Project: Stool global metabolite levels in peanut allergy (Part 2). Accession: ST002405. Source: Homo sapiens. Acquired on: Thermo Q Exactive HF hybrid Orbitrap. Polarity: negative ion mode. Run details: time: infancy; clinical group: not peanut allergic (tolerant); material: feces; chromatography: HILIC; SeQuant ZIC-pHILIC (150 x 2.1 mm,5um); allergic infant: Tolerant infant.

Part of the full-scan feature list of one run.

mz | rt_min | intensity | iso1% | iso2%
531.2996 | 3.04 | 3.7e5 | 36 | -
185.1542 | 3.04 | 3.6e5 | - | -
261.1784 | 3.04 | 2.9e5 | 51 | -
213.0860 | 3.07 | 2.0e6 | 14 | -
171.1385 | 3.07 | 1.8e6 | 6 | -
255.1332 | 3.07 | 1.5e6 | 18 | -
325.2020 | 3.07 | 1.2e6 | 17 | -
345.2104 | 3.07 | 7.9e5 | 19 | -
227.1196 | 3.07 | 6.5e5 | 26 | -
206.0781 | 3.07 | 5.9e5 | 25 | -
223.1340 | 3.09 | 4.6e5 | - | -
157.1228 | 3.11 | 1.1e6 | 6 | -
375.2905 | 3.11 | 6.2e5 | 25 | -
275.1490 | 3.11 | 5.5e5 | - | -
248.1704 | 3.11 | 3.9e5 | - | -
179.0908 | 3.11 | 3.3e5 | 22 | -
213.1041 | 3.19 | 1.4e6 | 20 | -
144.0482 | 3.19 | 7.1e5 | - | -
247.1625 | 3.19 | 5.6e5 | 31 | -
305.1184 | 3.19 | 3.8e5 | 22 | -
389.2703 | 3.22 | 3.3e6 | 17 | -
143.1071 | 3.22 | 1.2e6 | 5 | -
329.2336 | 3.24 | 4.0e6 | 11 | -
281.1501 | 3.24 | 1.6e6 | 23 | -
227.1287 | 3.24 | 7.1e5 | 9 | -
187.0883 | 3.24 | 2.9e5 | 19 | -
234.1129 | 3.27 | 2.5e6 | - | -
252.5726 | 3.27 | 2.2e6 | 18 | -
263.1304 | 3.27 | 3.9e5 | 22 | -
212.1415 | 3.27 | 3.5e5 | 29 | -
211.1448 | 3.27 | 3.1e5 | - | -
276.1606 | 3.30 | 4.2e6 | 10 | -
191.0710 | 3.30 | 8.8e5 | 8 | -
287.6118 | 3.30 | 3.1e5 | 23 | -
173.0814 | 3.33 | 9.0e5 | - | -
212.0962 | 3.33 | 3.7e5 | 20 | -
403.2698 | 3.33 | 3.3e5 | 38 | -
187.0065 | 3.36 | 8.0e6 | 4 | -
277.1558 | 3.36 | 2.3e6 | 12 | -
233.1018 | 3.36 | 1.6e6 | 21 | -
